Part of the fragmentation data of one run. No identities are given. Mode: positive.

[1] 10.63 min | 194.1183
Intense (above 30% of base peak): 194.1191 135.0446
Faint (below 10%): 116.9698

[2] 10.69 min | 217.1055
Intense (above 30% of base peak): 217.1037
Moderate (10-30%): 174.9589 133.9358
Faint (below 10%): 171.9425 153.9365 143.9479 117.9509 105.1424

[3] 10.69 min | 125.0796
Intense (above 30% of base peak): 125.0834 116.9721 115.9651
Moderate (10-30%): 118.9677 110.9778 106.0658

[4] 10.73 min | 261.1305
Intense (above 30% of base peak): 261.1295
Faint (below 10%): 246.8342 236.9959 236.8938 217.1259 203.8905 80.9444

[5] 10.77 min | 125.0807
Intense (above 30% of base peak): 125.0789 116.9707 115.9642
Moderate (10-30%): 102.9578 97.0786 84.9581 84.0528 78.0337 74.9419

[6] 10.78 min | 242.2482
Intense (above 30% of base peak): 242.2491
Faint (below 10%): 236.9473 235.8812 220.9051 213.1484 201.1094 199.9727 187.9853 177.9517 164.0730 162.9518 158.9995 144.0993 131.9751 95.0855

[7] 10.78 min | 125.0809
Intense (above 30% of base peak): 125.0849
Moderate (10-30%): 116.9736 115.9645 84.9617

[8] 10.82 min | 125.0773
Intense (above 30% of base peak): 125.0802
Moderate (10-30%): 115.9634 84.9593 84.9441 83.0571
Faint (below 10%): 96.0451

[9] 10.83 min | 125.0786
Intense (above 30% of base peak): 116.9717 115.9679 84.9623 83.0581 80.0487
Moderate (10-30%): 84.0461

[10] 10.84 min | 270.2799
Intense (above 30% of base peak): 270.2814
Faint (below 10%): 263.7132 244.2521 243.8830 236.8819 230.1774 229.8618 223.0267 200.2047 187.9842 149.0425 85.1016

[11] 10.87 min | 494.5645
Intense (above 30% of base peak): 494.5653
Faint (below 10%): 492.4701 475.3031 452.2216 450.8386 450.1065 445.9774 441.2143 435.8692 420.1123 407.2401 384.7371 365.2674 363.1719 346.8080 334.2062 321.0520 318.9583 312.0420 298.9688 290.9427 287.8668 279.0606 270.3206 268.9589 251.0483 249.8958 80.9500

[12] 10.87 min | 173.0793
Intense (above 30% of base peak): 173.0765
Faint (below 10%): 154.9650 141.0180 140.9390 133.9306 113.0748

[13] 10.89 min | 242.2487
Intense (above 30% of base peak): 242.2469
Faint (below 10%): 238.8772 205.1940 184.8884 184.0748 183.9469 178.9524 173.0709 162.9586 80.9448

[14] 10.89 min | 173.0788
Intense (above 30% of base peak): 173.0785
Moderate (10-30%): 133.9277 131.9291 116.0825
Faint (below 10%): 149.9757 130.1052 130.0601

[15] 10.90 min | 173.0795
Intense (above 30% of base peak): 173.0789
Moderate (10-30%): 133.9320 123.9763
Faint (below 10%): 151.9508 145.1382 130.0596

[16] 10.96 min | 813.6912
Intense (above 30% of base peak): 184.0738
Moderate (10-30%): 813.6851 264.2712
Faint (below 10%): 811.6077 810.6547 810.5967 796.6907 795.6873 794.6880 632.6422 630.5520 629.5554 628.5399 627.5363 614.6222 341.3011 265.2715 252.2676 207.9968 185.0776 146.9823 125.0011

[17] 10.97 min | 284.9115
Intense (above 30% of base peak): 283.1412 279.8941 272.1493 268.2962 265.8703 262.8981 261.8952 259.9584 251.9193 245.1223 240.8726 239.1494 235.9157 235.8814 232.8620 230.8752 220.8718 219.0137 172.1732 155.0283 128.0931 82.9323

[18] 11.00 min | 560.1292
Intense (above 30% of base peak): 560.1363
Moderate (10-30%): 545.0559 374.0976 373.0994 227.0495 225.0479
Faint (below 10%): 558.3042 557.5117 528.3371 509.3090 481.1516 460.7338 457.2718 444.9128 428.1956 371.0924 368.8760 358.0690 356.0680 355.1719 323.1305 321.2272 299.0777 286.9963 285.9034 285.0157 239.1306 163.1428

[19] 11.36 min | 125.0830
Intense (above 30% of base peak): 125.0807 80.0501
Moderate (10-30%): 121.9695 115.9605 108.0442 84.0816 83.0629

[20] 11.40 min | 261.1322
Intense (above 30% of base peak): 261.1316
Faint (below 10%): 259.2929 243.8726 243.8522 237.8884 232.8937 230.9426 220.8706 216.9690 204.9659 204.1519 158.9633 135.0031 132.9906 80.9462

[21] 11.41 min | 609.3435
Intense (above 30% of base peak): 609.3426
Faint (below 10%): 607.5776 607.3721 607.3221 607.1260 606.3951 598.4530 593.5812 580.5469 524.8192 520.6863 507.3714 441.7076 417.2024 364.0149 360.2384 325.8044 323.0687 311.1477 284.8178 284.2667 281.2998 280.8394 268.3034 219.0816 207.1023 174.9953 155.9082

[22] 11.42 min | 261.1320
Intense (above 30% of base peak): 261.1305
Faint (below 10%): 237.9061 236.8973 193.9850 184.8932 163.1212 139.9871

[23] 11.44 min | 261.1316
Intense (above 30% of base peak): 261.1316
Faint (below 10%): 242.9946 238.8710 235.8979 215.8749 214.0089 186.1895 149.0567 115.9638

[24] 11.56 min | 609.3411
Intense (above 30% of base peak): 609.3411
Moderate (10-30%): 606.6174 467.2754 415.3241 355.0663 180.8703
Faint (below 10%): 607.5808 607.4283 606.5327 601.9728 587.3904 567.4348 555.3005 474.9183 429.5161 419.8600 401.8375 399.0399 367.0584 352.9524 349.2506 342.3137 339.2867 302.8576 233.0133 222.8652 218.8387 87.0451

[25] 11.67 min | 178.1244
Intense (above 30% of base peak): 178.1231
Moderate (10-30%): 171.9437 153.9382 135.9210
Faint (below 10%): 161.1004 153.8615 135.9672 134.0950

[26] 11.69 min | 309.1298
Intense (above 30% of base peak): 309.1313 270.2815
Moderate (10-30%): 289.1405 270.0705 238.9209 213.9743 193.0785 189.1248 157.1679 115.0413
Faint (below 10%): 307.1158 274.0883 268.8973 239.0088 210.8716

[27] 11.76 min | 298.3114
Intense (above 30% of base peak): 298.3146 184.8905
Faint (below 10%): 283.1740 269.9181 269.0008 267.0029 261.2563 256.9158 251.9179 242.8458 239.1976 213.1104 133.9729 133.0744 115.9638 115.0402 111.1189 109.0706 95.0489 88.0482

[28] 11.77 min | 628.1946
Intense (above 30% of base peak): 371.0999 355.0693
Moderate (10-30%): 445.1190 373.0997 372.1027 356.0678 299.0630 297.0830 281.0493 225.0435 223.0618
Faint (below 10%): 626.3388 625.3806 593.1692 447.1276 446.1226 429.0835 389.1187 359.0293 357.0724 301.0631 287.0109 286.0099 285.0092 267.0028 226.0427 224.0658 207.0298

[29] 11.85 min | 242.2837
Intense (above 30% of base peak): 242.2862
Moderate (10-30%): 158.9589 144.0993
Faint (below 10%): 233.8944 230.8676 204.0770 184.9759 184.8923 177.9819 169.1208

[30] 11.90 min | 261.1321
Intense (above 30% of base peak): 261.1299
Moderate (10-30%): 243.8840 206.0386
Faint (below 10%): 238.8807 233.8983 207.9964 206.1289 200.1252 190.0976 169.9935 148.0590 133.0659

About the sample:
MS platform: maXis
Run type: pooled QC
Data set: CalTech murine model autism study
